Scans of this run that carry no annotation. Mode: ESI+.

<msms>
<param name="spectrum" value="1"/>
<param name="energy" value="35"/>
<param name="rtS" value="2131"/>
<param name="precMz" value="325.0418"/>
<peak_mz>97.0667 99.0406 104.9261 111.0917 113.0844 118.9649 121.0877 129.0114 131.0703 137.0164 139.1214 141.1452 142.9960 145.0654 151.0673 160.9926 163.0184 169.1628 174.9788 185.0937 195.0740 203.0251 212.1204 217.0329 235.0225 268.1396 269.1121 278.9564 281.0160 282.1566 306.9926 309.0444</peak_mz>
<i>4 2 11 13 9 2 2 44 11 5 4 2 3 3 2 23 6 2 5 3 7 19 2 6 75 100 20 15 3 3 7 2</i>
</msms>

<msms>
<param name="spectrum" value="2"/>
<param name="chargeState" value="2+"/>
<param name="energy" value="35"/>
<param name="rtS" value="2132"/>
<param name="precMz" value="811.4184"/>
<peak_mz>308.0581 665.8381 666.4600 680.0593 681.0099 722.6007 723.5065 727.7845 736.5468 737.5146 788.1261 789.1321 793.3309 794.2391 801.7663 994.4481 995.5878 1065.5667 1066.5178 1164.5411 1165.5748 1166.4844 1221.6790 1222.6572 1223.5972</peak_mz>
<i>2 7 6 53 10 13 2 3 100 20 19 5 9 3 7 4 3 7 4 19 10 3 6 4 3</i>
</msms>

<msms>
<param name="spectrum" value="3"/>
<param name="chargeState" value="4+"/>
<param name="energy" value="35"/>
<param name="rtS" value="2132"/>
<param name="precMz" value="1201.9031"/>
<peak_mz>410.5620 554.1448 595.5741 609.8960 636.9626 708.4220 877.1364 932.6082 935.5271 967.5671 1022.6149 1023.4161 1048.6539 1114.7534 1158.3201 1170.8323 1183.1077 1188.1869 1222.5852 1251.5580 1301.0977 1410.5165 1431.2401 1484.0419 1561.3402 1571.3629 1579.8892 1582.8143 1585.4810 1599.4573 1622.9255 1649.9913 1667.1896 1726.1178 1748.8558 1774.5123</peak_mz>
<i>25 33 39 32 31 32 21 36 53 56 100 24 43 45 30 23 47 27 61 25 48 92 43 38 24 27 41 28 36 22 26 21 42 22 25 44</i>
</msms>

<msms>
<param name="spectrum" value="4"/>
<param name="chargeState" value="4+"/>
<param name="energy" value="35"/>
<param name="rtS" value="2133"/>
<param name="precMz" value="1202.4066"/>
<peak_mz>410.3001 431.4236 644.2208 647.4430 713.3608 790.3958 811.7051 878.4353 945.6047 950.1108 983.0897 1023.5092 1040.8828 1078.4536 1105.3860 1114.8075 1125.5319 1134.1289 1137.9302 1187.4178 1255.5627 1256.3938 1270.2357 1344.5922 1387.6149 1388.5770 1416.8988 1437.3093 1450.9108 1453.4679 1456.5780 1465.7670 1466.7098 1467.4700 1657.1886 1749.0731</peak_mz>
<i>21 22 25 21 27 19 23 19 21 24 26 46 29 33 21 31 28 24 23 33 100 69 61 25 52 21 26 20 20 29 28 38 19 23 23 23</i>
</msms>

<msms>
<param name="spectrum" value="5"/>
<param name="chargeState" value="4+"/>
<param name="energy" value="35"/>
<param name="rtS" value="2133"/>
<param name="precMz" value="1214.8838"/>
<peak_mz>544.1974 637.0695 882.2704 1108.3544 1115.7524 1131.6781 1157.9607 1173.6719 1183.7034 1184.4941 1287.2800 1295.7098 1296.6606 1297.4073 1308.4946 1309.6373 1367.0654 1370.1062 1453.5367 1454.3184 1461.7561 1463.0868 1482.9111 1483.6365 1519.4393 1569.9358 1570.9308 1611.5300 1620.2008 1621.1700 1677.0548 1766.2560 1767.0516 1774.7249 1775.5480 1810.6803</peak_mz>
<i>14 17 10 9 12 10 10 9 22 10 16 20 17 8 22 8 10 24 9 12 8 94 8 14 27 20 12 11 13 12 22 26 14 46 100 10</i>
</msms>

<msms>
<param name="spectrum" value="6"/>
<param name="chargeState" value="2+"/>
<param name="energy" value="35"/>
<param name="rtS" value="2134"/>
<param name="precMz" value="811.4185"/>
<peak_mz>308.2287 456.3252 666.0721 666.9306 680.1001 681.0854 722.6008 723.5833 727.8334 736.6259 737.5329 788.1141 789.1156 793.1684 794.0916 801.7230 994.4492 1065.5151 1066.5144 1164.6187 1165.5269 1166.5696 1221.5780 1222.6118</peak_mz>
<i>3 2 14 3 46 9 12 3 4 100 15 20 4 9 4 6 4 7 4 15 9 3 6 4</i>
</msms>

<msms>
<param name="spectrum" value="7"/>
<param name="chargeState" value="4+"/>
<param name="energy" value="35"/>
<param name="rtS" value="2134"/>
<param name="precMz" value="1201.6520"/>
<peak_mz>537.4661 542.1704 600.7992 610.1814 615.8276 760.6888 823.8281 876.0786 877.4601 1021.5005 1022.7217 1038.4973 1046.7092 1125.7737 1134.7179 1165.5322 1166.8605 1168.7529 1183.7920 1184.5820 1187.9432 1243.0951 1255.9071 1337.7192 1343.3112 1381.0397 1432.9318 1439.3046 1459.8021 1465.4437 1496.2233 1684.8595 1748.9022 1749.8348 1809.7135 1883.1262</peak_mz>
<i>48 30 46 25 52 39 26 86 50 46 29 28 29 25 40 50 30 100 34 23 36 29 29 54 36 40 34 37 85 67 36 28 66 34 71 36</i>
</msms>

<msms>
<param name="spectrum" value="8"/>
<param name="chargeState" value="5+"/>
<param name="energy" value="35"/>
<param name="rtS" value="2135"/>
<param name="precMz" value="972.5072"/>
<peak_mz>595.3195 601.1796 639.0572 707.1136 753.0209 809.4872 836.3093 851.1719 860.7479 876.7310 901.6149 939.3890 948.9683 949.6426 955.5458 1108.0968 1108.8547 1112.7471 1113.4355 1132.1423 1133.0833 1167.4441 1168.0913 1183.6971 1196.8376 1224.3145 1268.4703 1295.9659 1296.6288 1297.4551 1369.9554 1370.8949 1462.5939 1463.4879 1520.2633 1571.0981</peak_mz>
<i>40 21 59 30 23 22 30 22 18 19 47 30 21 30 21 18 24 41 20 87 32 46 41 21 39 17 19 61 100 45 86 34 62 96 19 17</i>
</msms>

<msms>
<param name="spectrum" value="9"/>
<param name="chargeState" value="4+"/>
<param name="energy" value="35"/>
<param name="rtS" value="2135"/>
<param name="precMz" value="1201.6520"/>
<peak_mz>463.3517 731.5895 810.5066 854.5219 860.7570 909.5447 930.5865 992.6689 1008.8621 1036.3888 1042.5098 1055.3533 1101.6764 1102.3507 1139.0305 1164.3752 1179.1047 1183.2043 1183.8850 1186.8999 1334.8396 1419.9139 1435.9330 1594.2609 1747.8046</peak_mz>
<i>11 12 24 7 59 8 32 33 14 80 45 100 33 86 11 6 47 33 37 75 73 24 32 66 91</i>
</msms>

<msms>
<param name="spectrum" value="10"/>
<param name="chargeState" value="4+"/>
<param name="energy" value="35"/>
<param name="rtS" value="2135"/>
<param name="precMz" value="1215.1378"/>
<peak_mz>544.2211 637.0677 645.9137 882.3164 966.9791 1132.4771 1167.0682 1168.2432 1173.9854 1183.8634 1197.3785 1273.1953 1287.2598 1295.8854 1296.7078 1308.6201 1361.0056 1369.9440 1370.9106 1405.5127 1453.4867 1454.3942 1462.2308 1463.0400 1463.7811 1520.0175 1569.4948 1570.4872 1620.2917 1621.3035 1677.1978 1678.3629 1765.7782 1766.5350 1775.1920 1776.1781</peak_mz>
<i>12 17 8 8 8 8 17 11 11 17 14 11 15 18 14 14 9 29 9 8 9 9 15 69 21 13 16 20 17 12 9 8 9 15 100 26</i>
</msms>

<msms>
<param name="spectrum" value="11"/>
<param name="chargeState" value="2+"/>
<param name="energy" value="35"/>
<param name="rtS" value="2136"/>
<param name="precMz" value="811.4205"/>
<peak_mz>308.1758 421.2520 439.0416 456.3277 538.2136 555.3300 626.3281 657.6865 666.0608 666.9207 680.1271 681.1264 722.6573 723.5112 727.9458 736.3583 737.0778 738.0495 787.8738 788.5594 789.5856 792.7969 793.5979 794.4362 801.6840 994.3740 995.4029 1065.4882 1066.5869 1164.5300 1165.5347 1166.6079 1221.5222 1222.5844 1223.6443</peak_mz>
<i>4 3 2 2 4 3 2 2 16 4 79 11 25 6 8 100 91 5 17 17 2 5 11 3 10 6 3 13 6 26 18 5 9 6 3</i>
</msms>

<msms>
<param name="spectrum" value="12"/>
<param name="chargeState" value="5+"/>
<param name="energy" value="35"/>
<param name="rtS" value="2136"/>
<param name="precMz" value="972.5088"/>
<peak_mz>595.3880 601.5657 639.0475 655.0916 707.1185 752.9745 809.3190 835.9532 851.2598 876.7445 901.4628 902.1190 939.4397 949.1381 1071.5634 1108.0175 1108.7449 1112.8792 1131.5662 1132.3678 1167.4482 1168.4104 1183.9258 1196.9102 1267.6504 1268.4773 1287.4723 1295.3533 1296.4525 1297.3350 1369.0765 1369.9421 1370.8636 1462.3126 1463.0540 1464.0018</peak_mz>
<i>39 15 25 17 23 28 14 14 16 18 31 15 17 32 17 20 29 33 20 70 37 39 20 28 14 15 15 18 100 20 20 66 23 20 65 23</i>
</msms>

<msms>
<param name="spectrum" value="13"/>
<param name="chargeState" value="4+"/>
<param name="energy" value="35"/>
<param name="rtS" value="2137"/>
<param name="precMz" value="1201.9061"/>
<peak_mz>636.7777 655.3130 671.3691 746.2390 753.3877 754.3393 760.5973 774.5471 777.0604 790.5565 1023.2875 1104.9043 1112.4692 1173.6760 1174.6504 1219.1396 1241.8481 1308.9683 1392.8345 1642.7979 1748.0155 1748.7709</peak_mz>
<i>13 82 27 44 100 7 38 48 13 38 66 34 35 17 20 29 34 58 7 11 29 16</i>
</msms>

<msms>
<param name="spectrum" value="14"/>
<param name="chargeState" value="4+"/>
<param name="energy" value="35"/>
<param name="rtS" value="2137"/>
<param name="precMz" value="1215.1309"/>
<peak_mz>544.1263 636.7959 645.9260 882.5117 949.2312 958.5571 1132.6377 1167.2013 1168.0891 1177.3099 1183.5426 1184.1680 1287.3372 1296.0490 1296.7810 1308.5540 1309.7830 1369.6582 1370.3822 1453.5182 1454.3680 1462.9247 1463.9012 1477.7346 1483.6165 1519.4459 1520.1488 1560.9591 1569.8992 1570.7311 1611.8046 1620.5789 1766.2576 1767.0099 1774.6433 1775.5138</peak_mz>
<i>11 11 8 9 7 7 7 14 6 7 7 18 11 16 22 20 7 10 15 11 14 74 10 7 18 10 11 8 14 11 13 26 24 15 40 100</i>
</msms>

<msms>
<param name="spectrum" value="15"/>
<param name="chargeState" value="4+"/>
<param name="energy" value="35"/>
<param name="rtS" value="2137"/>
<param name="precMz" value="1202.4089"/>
<peak_mz>544.3397 739.0104 1040.3237 1041.4674 1081.5920 1096.8987 1154.5912 1168.1787 1169.2949 1246.0789 1249.9331 1255.4209 1267.0623 1270.8394 1288.2628 1310.6820 1344.2566 1346.9788 1349.8927 1387.5977 1388.3085 1417.0292 1436.5176 1440.2177 1453.4260 1465.5563 1466.2406 1468.4189 1493.2904 1576.7913 1658.4430 1743.9977 1749.4034 1785.7328 1878.4152 1972.1067</peak_mz>
<i>14 15 22 16 38 18 13 15 20 19 26 33 15 19 13 13 12 27 23 15 24 53 14 20 12 72 100 12 13 14 21 11 18 12 14 11</i>
</msms>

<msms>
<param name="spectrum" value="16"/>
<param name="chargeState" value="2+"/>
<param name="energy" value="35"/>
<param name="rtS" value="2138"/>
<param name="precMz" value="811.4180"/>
<peak_mz>666.0688 679.8412 680.4902 681.4630 722.7028 723.6899 728.1028 736.6183 737.5584 788.0624 789.1934 793.1834 793.9759 801.4287 802.1478 994.4487 995.6060 1065.5724 1066.5244 1164.4961 1165.4707 1166.5117 1221.5834 1222.5906</peak_mz>
<i>10 22 26 3 9 2 4 100 15 15 3 6 3 3 3 4 2 7 4 11 6 3 6 4</i>
</msms>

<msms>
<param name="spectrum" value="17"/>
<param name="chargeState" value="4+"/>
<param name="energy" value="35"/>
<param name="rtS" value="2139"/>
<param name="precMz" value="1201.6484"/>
<peak_mz>410.2418 431.0413 527.4303 678.6743 783.4172 791.9254 810.0660 836.9822 842.9863 895.4504 900.4315 965.6042 995.9280 1020.4944 1023.0918 1023.7102 1105.2864 1145.3656 1157.8794 1160.7671 1249.2927 1256.7537 1339.1543 1342.5609 1365.4996 1453.7207 1454.3802 1459.0250 1497.1510 1558.1383 1646.1777 1731.1908 1748.7050 1765.7639 1794.9305 1944.0463</peak_mz>
<i>29 35 71 14 27 9 21 20 11 12 17 31 8 7 30 14 16 7 7 34 47 44 7 64 17 12 16 63 8 67 16 46 100 77 36 6</i>
</msms>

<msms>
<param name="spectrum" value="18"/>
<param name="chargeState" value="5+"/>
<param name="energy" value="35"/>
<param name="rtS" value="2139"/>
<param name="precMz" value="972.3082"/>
<peak_mz>595.4611 601.3884 637.0275 639.2374 646.0502 707.3764 753.1448 809.4875 892.6330 901.2849 902.0255 910.6814 933.9659 939.3690 949.2628 1071.3513 1108.4441 1112.8960 1132.3611 1133.1736 1167.7864 1168.6920 1174.3878 1184.2786 1196.8391 1267.5190 1287.0704 1296.3392 1297.2943 1369.5845 1370.4573 1454.5651 1462.5636 1463.1667 1463.7679 1570.5406</peak_mz>
<i>33 13 18 29 17 40 23 10 14 13 21 12 14 15 31 13 40 57 55 21 63 21 10 31 27 13 14 100 42 33 68 12 42 23 45 11</i>
</msms>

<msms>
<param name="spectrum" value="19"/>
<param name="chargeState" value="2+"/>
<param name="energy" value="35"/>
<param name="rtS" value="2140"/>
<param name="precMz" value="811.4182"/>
<peak_mz>308.1450 439.2581 456.2372 538.3718 555.2069 666.0551 667.0137 680.1046 680.9280 681.5855 722.7466 723.6904 727.4351 728.0822 736.3212 737.0047 737.9375 788.1566 789.0413 793.2531 794.0521 801.7172 994.4619 995.4277 1065.5068 1066.5771 1067.5415 1164.5525 1165.5476 1166.5787 1221.5471 1222.5881 1223.5967</peak_mz>
<i>3 2 3 2 3 21 3 78 12 3 24 4 3 6 100 100 4 31 5 12 6 10 6 3 12 6 2 27 14 5 11 7 3</i>
</msms>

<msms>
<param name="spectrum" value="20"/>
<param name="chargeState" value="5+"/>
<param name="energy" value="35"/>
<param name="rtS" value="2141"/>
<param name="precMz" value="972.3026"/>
<peak_mz>595.5435 601.4941 638.9199 639.5515 646.0878 707.1989 743.9101 753.0869 756.0860 836.1349 901.6236 949.2239 950.1269 1071.7450 1108.4406 1112.7554 1113.3901 1131.2576 1132.3584 1133.2301 1167.7998 1173.9050 1184.4370 1196.6405 1224.2114 1268.3651 1287.5480 1295.5026 1296.4459 1297.2506 1368.9316 1369.6313 1370.3861 1462.9365 1463.8873 1570.6847</peak_mz>
<i>34 12 20 18 17 28 13 25 13 19 32 20 15 21 37 45 13 15 63 13 60 15 15 20 22 16 19 25 93 20 12 38 51 100 24 12</i>
</msms>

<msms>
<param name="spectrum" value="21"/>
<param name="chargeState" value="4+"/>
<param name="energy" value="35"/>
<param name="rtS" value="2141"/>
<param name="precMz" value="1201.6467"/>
<peak_mz>673.4879 720.3748 743.9199 763.0109 828.8740 877.2501 878.0947 910.4425 949.6235 1019.4396 1023.5536 1059.5579 1070.6963 1083.2450 1084.1051 1139.5338 1142.7355 1145.4136 1169.7205 1171.1240 1179.8550 1268.7874 1436.0383 1436.8815 1460.1442 1493.0201 1587.9594 1748.7976 1914.2911</peak_mz>
<i>73 15 29 27 29 20 26 47 70 34 81 26 28 19 59 18 50 100 46 40 64 18 59 19 71 14 76 48 25</i>
</msms>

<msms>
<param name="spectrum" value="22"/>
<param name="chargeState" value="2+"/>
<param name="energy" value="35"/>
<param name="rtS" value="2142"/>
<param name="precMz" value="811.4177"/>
<peak_mz>308.1395 439.2717 666.1227 666.9763 679.8808 680.5947 722.3785 723.1519 727.9636 736.5604 737.4988 787.8419 788.6950 792.9581 793.6960 794.5705 801.6875 994.4995 995.4983 1065.4668 1066.4580 1164.5005 1165.5042 1166.5206 1221.5222 1222.6265</peak_mz>
<i>3 2 12 2 32 27 8 7 4 100 25 10 16 4 5 3 6 4 2 7 5 16 9 3 6 5</i>
</msms>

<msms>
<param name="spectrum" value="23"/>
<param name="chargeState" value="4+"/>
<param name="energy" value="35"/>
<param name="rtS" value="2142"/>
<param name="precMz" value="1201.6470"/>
<peak_mz>382.3480 561.5004 803.8240 866.3762 899.6526 929.1482 951.4757 952.7478 1008.9629 1160.2300 1161.0391 1179.3021 1184.0530 1308.6882 1372.6835 1435.4951 1591.1797 1594.4977 1747.7484</peak_mz>
<i>16 13 59 30 27 39 59 43 12 28 19 74 46 62 97 41 19 46 100</i>
</msms>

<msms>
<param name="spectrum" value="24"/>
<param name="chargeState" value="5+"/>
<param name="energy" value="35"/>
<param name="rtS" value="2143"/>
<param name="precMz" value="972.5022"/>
<peak_mz>595.4619 601.5594 639.1338 645.9520 654.8867 707.1642 753.0888 756.2001 809.5862 835.7825 892.5932 901.5744 910.8249 949.1404 1108.1031 1108.7725 1112.6179 1113.2185 1123.1946 1132.2166 1133.1969 1167.3624 1168.4169 1173.8347 1183.8472 1196.7256 1223.9545 1267.6333 1288.1769 1296.1006 1296.9043 1369.4537 1370.3464 1453.9467 1462.9421 1463.9618</peak_mz>
<i>32 19 29 19 16 33 18 13 18 15 17 37 16 32 20 14 33 23 12 65 15 44 45 12 17 20 11 13 15 70 64 34 57 12 100 34</i>
</msms>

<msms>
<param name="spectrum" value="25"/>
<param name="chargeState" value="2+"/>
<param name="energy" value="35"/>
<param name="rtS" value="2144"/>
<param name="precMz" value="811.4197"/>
<peak_mz>308.3044 439.1395 665.9562 666.6660 680.1029 681.0578 722.6647 727.7580 728.4667 736.5975 737.5142 788.1043 789.0259 793.1899 794.0385 801.6724 994.4360 995.4623 1065.4585 1066.5527 1164.5746 1165.5383 1166.5686 1221.6455 1222.6533</peak_mz>
<i>2 2 9 7 51 8 15 3 2 100 19 19 6 7 4 5 4 2 9 4 17 8 3 6 5</i>
</msms>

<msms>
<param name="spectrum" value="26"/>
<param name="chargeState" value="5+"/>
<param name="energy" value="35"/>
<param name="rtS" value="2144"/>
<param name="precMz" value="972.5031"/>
<peak_mz>595.5891 601.7122 637.1323 639.0439 654.8246 707.2720 752.7792 756.1651 775.4026 809.5330 901.4059 902.0877 949.2336 958.1951 1047.2422 1054.2358 1104.3719 1108.5345 1112.7599 1132.2673 1133.1937 1167.8622 1168.7107 1173.6736 1183.9801 1196.7778 1267.7489 1296.0619 1296.9261 1297.9446 1369.5177 1370.3364 1454.4723 1462.6298 1463.4150 1464.3519</peak_mz>
<i>22 17 14 39 14 20 17 14 14 16 18 26 24 17 15 15 15 32 46 67 32 47 26 16 42 31 13 100 70 14 37 59 13 27 54 15</i>
</msms>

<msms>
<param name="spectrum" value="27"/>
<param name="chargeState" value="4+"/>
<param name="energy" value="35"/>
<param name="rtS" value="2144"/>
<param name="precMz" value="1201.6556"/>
<peak_mz>608.4969 874.7515 1056.3809 1139.0339 1143.7686 1171.5491 1172.2042 1173.7361 1174.3372 1182.1592 1183.7485 1263.3684 1365.6674 1420.0945 1853.1774</peak_mz>
<i>22 28 53 28 60 24 60 38 100 24 15 39 66 44 42</i>
</msms>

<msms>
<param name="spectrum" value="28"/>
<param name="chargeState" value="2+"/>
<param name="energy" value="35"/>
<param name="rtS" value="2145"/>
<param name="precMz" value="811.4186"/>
<peak_mz>308.2643 666.0786 666.9476 679.8834 680.5568 681.4394 722.3829 723.0735 727.6132 728.4914 736.5839 737.5123 787.8907 788.5824 793.0430 793.6671 801.7734 994.4304 995.5504 1065.5388 1066.5636 1164.5168 1165.5137 1166.5240 1221.6265 1222.6473</peak_mz>
<i>3 13 2 24 28 3 6 9 4 2 100 17 10 11 5 8 8 3 2 7 4 15 12 2 6 4</i>
</msms>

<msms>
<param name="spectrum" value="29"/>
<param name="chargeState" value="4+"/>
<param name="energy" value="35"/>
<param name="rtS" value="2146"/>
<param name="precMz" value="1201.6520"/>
<peak_mz>704.2972 877.4458 999.4747 1102.0504 1175.6780 1183.0061 1342.8127</peak_mz>
<i>64 29 95 100 61 73 55</i>
</msms>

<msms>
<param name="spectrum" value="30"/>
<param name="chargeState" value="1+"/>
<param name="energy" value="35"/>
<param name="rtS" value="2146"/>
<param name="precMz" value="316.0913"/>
<peak_mz>151.0242 174.0654 202.9925 209.0476 213.1057 225.9957 228.9779 232.0908 245.1094 247.1290 254.9097 256.1588 257.9535 259.9555 261.0656 263.2491 273.2029 273.8812 274.9593 278.2968 284.9856 286.1606 287.1660 288.1322 289.0470 295.9835 297.1905 298.0161 302.0549 304.7532 307.2567</peak_mz>
<i>15 18 20 21 7 6 12 13 8 8 5 11 12 5 100 14 48 12 59 12 14 35 28 30 39 7 33 66 20 9 13</i>
</msms>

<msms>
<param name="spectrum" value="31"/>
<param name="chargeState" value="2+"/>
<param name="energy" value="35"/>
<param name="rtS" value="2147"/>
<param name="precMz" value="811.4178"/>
<peak_mz>308.2799 439.2274 456.3096 538.3520 609.3558 666.1527 667.0370 680.0787 681.0264 722.5919 723.4683 727.7070 728.3782 736.3326 737.2059 787.8122 788.5412 789.4496 793.1840 794.0585 801.8081 994.4459 995.5242 1065.5077 1066.5479 1067.5109 1136.7751 1164.5825 1165.5778 1166.5796 1221.5132 1222.5139 1223.6625</peak_mz>
<i>4 3 3 5 2 24 3 75 17 19 3 6 3 100 98 14 16 3 10 5 10 8 3 11 7 3 2 24 14 5 9 6 2</i>
</msms>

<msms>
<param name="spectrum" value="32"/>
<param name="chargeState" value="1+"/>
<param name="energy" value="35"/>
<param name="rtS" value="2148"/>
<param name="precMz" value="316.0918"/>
<peak_mz>111.8757 134.9206 140.0358 170.0499 175.2057 185.0994 206.1312 208.0990 212.0963 215.2418 222.0753 230.1755 233.9756 236.1247 252.2045 259.1585 261.0286 263.1343 270.2571 273.2655 275.0940 278.9712 280.0569 283.2485 289.2641 294.2358 298.3704 300.2406 302.3553 305.0061 306.9799 308.0594 309.0096</peak_mz>
<i>5 11 5 9 3 7 4 6 4 8 9 8 5 4 12 4 100 8 3 26 28 9 9 31 9 20 6 9 11 14 11 18 7</i>
</msms>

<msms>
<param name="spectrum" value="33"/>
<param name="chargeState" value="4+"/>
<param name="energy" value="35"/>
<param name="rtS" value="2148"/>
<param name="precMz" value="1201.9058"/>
<peak_mz>610.3618 637.4285 707.0160 805.5310 857.2823 863.2976 874.7769 957.9243 1003.4736 1081.1458 1096.2103 1145.4270 1162.5160 1165.9548 1168.8528 1171.8879 1180.9517 1183.7959 1260.2123 1308.8024 1330.0806 1415.4165 1441.0232 1465.6014 1535.9269 1539.9188 1646.3657 1732.2338 1748.1199 1749.8358 1753.1830 1775.5535 1830.7252 1888.2006 1927.9020 1940.1036</peak_mz>
<i>32 54 33 23 13 37 42 65 9 59 63 100 74 22 30 38 74 48 26 10 31 60 10 78 11 21 34 29 19 23 11 20 24 43 16 13</i>
</msms>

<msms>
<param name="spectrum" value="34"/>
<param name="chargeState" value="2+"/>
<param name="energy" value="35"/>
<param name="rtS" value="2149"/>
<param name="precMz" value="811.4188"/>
<peak_mz>308.1560 665.8336 666.6212 680.1392 680.9984 722.6666 727.6962 736.5710 737.4888 787.8489 788.6607 793.1519 794.0925 801.6874 994.4511 995.4776 1065.4863 1066.5891 1164.6257 1165.5861 1166.5990 1221.6039 1222.5879</peak_mz>
<i>2 6 7 46 10 14 4 100 18 9 11 8 4 5 4 3 6 4 15 9 3 6 4</i>
</msms>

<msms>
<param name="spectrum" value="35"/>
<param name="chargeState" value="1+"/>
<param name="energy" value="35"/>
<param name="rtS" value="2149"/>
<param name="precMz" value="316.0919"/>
<peak_mz>131.0117 171.0382 173.1045 185.2056 187.0750 189.2180 202.0533 216.0431 223.1327 243.1165 255.1696 257.2479 258.9605 261.0357 264.3219 268.2037 271.1375 271.9037 273.1426 274.0197 274.9584 283.2692 285.2326 288.2708 297.1356 298.1903 299.1282 300.1182 300.9903 302.0635 305.0745 308.1024 309.1140</peak_mz>
<i>11 8 8 20 17 51 21 23 11 5 29 6 6 87 7 5 18 18 61 19 80 13 13 31 74 54 10 50 14 4 20 100 24</i>
</msms>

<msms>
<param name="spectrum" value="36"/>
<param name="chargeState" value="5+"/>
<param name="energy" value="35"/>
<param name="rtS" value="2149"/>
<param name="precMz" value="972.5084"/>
<peak_mz>595.3400 601.4095 639.0930 645.6664 654.9014 707.2606 753.2852 756.2089 809.6567 835.8656 876.8812 892.7061 901.3400 901.9848 949.2994 1054.3409 1108.3944 1112.9692 1123.2393 1131.8567 1132.7419 1167.4585 1168.1074 1168.7854 1173.8538 1196.5339 1197.2883 1267.9968 1295.9584 1296.7437 1297.6395 1369.5524 1370.4330 1462.1606 1462.7806 1463.4429</peak_mz>
<i>39 39 47 28 22 42 29 26 21 24 25 22 30 38 32 19 56 51 21 58 70 42 49 29 25 25 23 34 85 100 21 67 93 21 50 82</i>
</msms>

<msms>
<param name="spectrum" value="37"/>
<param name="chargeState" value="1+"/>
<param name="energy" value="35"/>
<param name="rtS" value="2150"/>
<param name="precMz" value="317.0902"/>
<peak_mz>95.0085 123.0957 150.8770 159.1139 168.9694 178.1173 182.9701 189.1346 201.0697 207.2560 223.0920 243.0096 249.0582 250.1904 255.0815 261.1060 261.7315 263.3272 264.9892 267.2567 271.0287 272.9739 274.1294 275.8159 277.2018 277.8902 280.2740 281.3328 289.9676 294.3022 294.9112 295.8740 298.2975 299.2250 304.2040 308.2620</peak_mz>
<i>9 5 5 6 7 6 6 4 8 3 4 14 4 9 7 16 4 12 9 4 46 28 25 17 9 4 34 16 5 13 4 14 100 23 6 10</i>
</msms>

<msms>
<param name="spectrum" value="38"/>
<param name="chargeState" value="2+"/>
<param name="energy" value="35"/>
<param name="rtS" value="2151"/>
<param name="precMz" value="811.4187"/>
<peak_mz>308.1750 439.2888 666.1189 667.0217 671.2474 680.0721 681.0822 722.3765 723.0368 727.8601 736.5903 737.4957 788.1673 789.0644 792.8320 793.5588 801.4249 802.0925 994.4192 995.4279 1065.5232 1066.5344 1164.5898 1165.5537 1166.5742 1221.5383 1222.6389 1223.6526</peak_mz>
<i>3 2 11 3 3 47 7 4 8 6 100 22 19 6 5 8 5 4 3 3 8 3 14 10 4 5 5 2</i>
</msms>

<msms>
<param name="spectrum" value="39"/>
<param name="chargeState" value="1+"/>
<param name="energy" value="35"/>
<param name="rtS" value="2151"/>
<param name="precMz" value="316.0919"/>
<peak_mz>123.9894 149.9936 162.1380 173.1460 189.0044 195.2253 203.1293 203.9778 214.8119 217.2482 224.1260 229.2324 231.2402 236.1675 242.0853 243.1153 249.0935 254.8082 256.2497 259.2025 260.1968 261.0366 262.9219 270.2468 271.1340 271.9967 274.9950 280.1445 280.8669 283.2239 288.1104 293.7690 297.1487 298.1591 299.7659 307.3509</peak_mz>
<i>6 25 8 12 12 7 21 14 12 53 20 25 40 25 17 19 16 9 9 57 31 93 9 46 21 31 98 44 58 41 88 8 57 100 23 42</i>
</msms>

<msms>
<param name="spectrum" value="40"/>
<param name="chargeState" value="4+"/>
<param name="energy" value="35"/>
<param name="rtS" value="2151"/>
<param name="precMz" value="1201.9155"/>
<peak_mz>410.1923 678.2870 729.9012 778.4728 901.0087 1022.6165 1040.2573 1041.4529 1042.3967 1046.2754 1081.6372 1083.5056 1144.5015 1168.7458 1169.3574 1183.7156 1187.0566 1217.6348 1249.3766 1255.2800 1351.1521 1373.8826 1387.5228 1428.3063 1436.1597 1453.5057 1458.9761 1601.6735 1623.9409 1645.1654 1645.8778 1649.5492 1650.7621 1727.6588 1748.4349 1882.0309</peak_mz>
<i>18 24 23 42 28 42 20 19 29 45 25 31 23 47 21 38 22 39 37 100 39 28 76 22 70 42 52 21 18 59 45 23 67 19 25 44</i>
</msms>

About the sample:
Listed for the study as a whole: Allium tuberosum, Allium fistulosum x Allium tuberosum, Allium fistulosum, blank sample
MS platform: LTQ-FT (Thermo Fisher Scientific)
Sample: cultivar: Kinumidori; tissue: leaf; organism: Allium tuberosum
Data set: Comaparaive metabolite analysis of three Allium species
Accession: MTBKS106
